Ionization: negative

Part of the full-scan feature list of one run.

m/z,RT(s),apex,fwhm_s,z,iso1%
523.350,992,6.0e1,6,-,-
523.343,993,5.9e1,4,-,-
901.679,994,5.0e1,14,-,-
683.513,995,5.4e1,5,1,53
451.321,995,7.6e2,3,1,33
467.342,997,5.5e1,4,-,-
405.269,998,1.5e2,9,-,-
199.851,1001,6.6e1,6,-,-
136.894,1002,4.9e1,16,-,-
805.633,1006,5.1e1,12,-,-
405.271,1009,1.4e2,9,-,-
200.858,1011,9.7e1,21,-,-
805.621,1011,5.1e1,10,-,-
451.323,1013,7.8e1,7,1,35
437.345,1015,3.9e2,3,1,38
805.628,1019,6.3e1,5,1,65
791.499,1020,8.4e1,4,1,41
218.830,1020,5.2e1,4,-,-
199.853,1022,8.4e1,17,-,-
451.329,1022,5.8e1,7,-,-
115.917,1022,4.7e2,167,-,-
405.267,1022,1.4e2,5,-,-
495.348,1022,9.9e1,6,1,37
117.925,1022,5.7e1,60,-,-
100.932,1023,2.6e2,159,-,-
465.336,1023,1.3e3,3,1,34
199.852,1023,1.1e2,37,-,-
218.827,1023,6.1e1,6,-,-
200.858,1024,1.4e2,43,-,-
234.824,1024,7.1e1,11,-,-
479.321,1025,1.9e2,3,-,-
481.334,1029,3.6e2,6,1,37
482.333,1030,1.2e2,7,-,-
451.356,1032,5.5e2,3,1,33
101.933,1032,5.8e1,37,-,-
805.628,1033,6.7e1,20,1,76
200.857,1034,1.2e2,6,-,-
479.356,1036,1.2e2,2,-,-
805.614,1036,5.3e1,4,-,-
669.525,1037,2.4e2,6,1,46
465.337,1039,7.8e1,4,-,-
199.854,1040,7.3e1,5,-,-
699.505,1042,6.0e1,5,-,-
465.341,1043,6.0e1,9,-,-
697.517,1044,7.9e1,9,-,-
134.894,1047,2.8e2,52,-,-
136.893,1047,1.2e2,39,-,-
234.819,1047,6.9e1,4,-,-
467.320,1047,6.9e1,4,-,-
451.341,1048,5.4e1,8,-,-
112.986,1049,1.4e2,95,-,-
234.822,1050,7.0e1,11,-,-
667.522,1050,5.1e1,8,-,-
465.361,1052,1.0e2,3,-,-
805.631,1054,6.9e1,11,-,-
144.924,1056,5.7e1,38,-,-
125.901,1056,5.1e1,4,-,-
669.498,1056,1.3e2,6,-,-
114.937,1056,6.5e1,5,-,-
132.870,1057,5.5e1,10,-,-
134.864,1058,4.9e1,7,-,-
405.271,1058,2.4e2,54,1,25
117.925,1058,5.5e1,16,-,-
697.487,1063,2.6e2,5,1,45
144.924,1067,6.2e1,3,-,-
724.611,1069,5.0e1,4,-,-
102.912,1069,3.5e2,2,-,-
146.902,1069,3.5e2,2,-,-
114.940,1069,2.6e2,2,-,-
538.683,1069,2.5e2,2,-,-
184.860,1069,1.8e2,3,-,-
157.933,1069,9.8e1,3,-,-
145.933,1069,8.3e1,3,-,-
174.830,1070,2.3e2,4,-,-
140.870,1070,1.8e2,2,-,-
170.833,1070,5.7e2,3,-,-
172.832,1070,4.4e2,3,-,-
168.837,1070,3.5e2,4,-,-
115.921,1071,9.2e1,3,-,-
102.949,1071,9.0e1,2,-,-
208.835,1071,5.6e1,7,-,-
206.827,1072,6.3e1,6,-,-
201.805,1072,3.0e2,2,-,-
134.895,1072,2.0e2,2,-,-
158.850,1072,1.3e2,3,-,-
166.837,1072,8.1e1,3,-,-
161.849,1072,6.2e1,5,-,-
163.846,1072,6.1e1,6,-,-
269.744,1073,8.7e1,3,-,-
279.768,1073,5.9e1,5,-,-
125.874,1074,1.6e2,7,-,-
127.872,1074,1.2e2,7,-,-
141.870,1074,8.1e1,5,-,-
126.882,1074,8.8e1,8,-,-
128.880,1075,6.5e1,8,-,-
207.835,1075,5.7e1,7,-,-
253.838,1075,6.1e1,8,-,-
134.877,1076,4.9e1,4,-,-
172.867,1076,5.8e1,4,-,-
180.900,1077,8.3e1,10,-,-
136.910,1077,7.7e1,9,-,-
145.931,1077,5.1e1,6,-,-
102.949,1079,1.4e2,18,-,-
218.870,1079,7.1e1,18,1,26
453.785,1080,5.8e1,8,-,-
307.859,1081,1.1e2,13,-,-
263.869,1081,1.1e2,12,-,-
262.861,1081,1.0e2,9,-,-
541.715,1081,6.0e1,5,-,-
352.858,1081,5.6e1,4,-,-
173.872,1081,9.1e1,19,-,-
146.940,1082,1.3e2,19,-,-
570.715,1082,8.4e1,15,-,-
352.853,1082,6.7e1,12,-,-
174.881,1082,5.9e1,11,-,-
217.864,1083,8.5e1,20,-,-
190.929,1083,1.4e2,17,-,-
307.855,1090,6.6e1,5,-,-
307.860,1093,5.6e1,7,-,-
137.011,1095,5.1e1,39,-,-
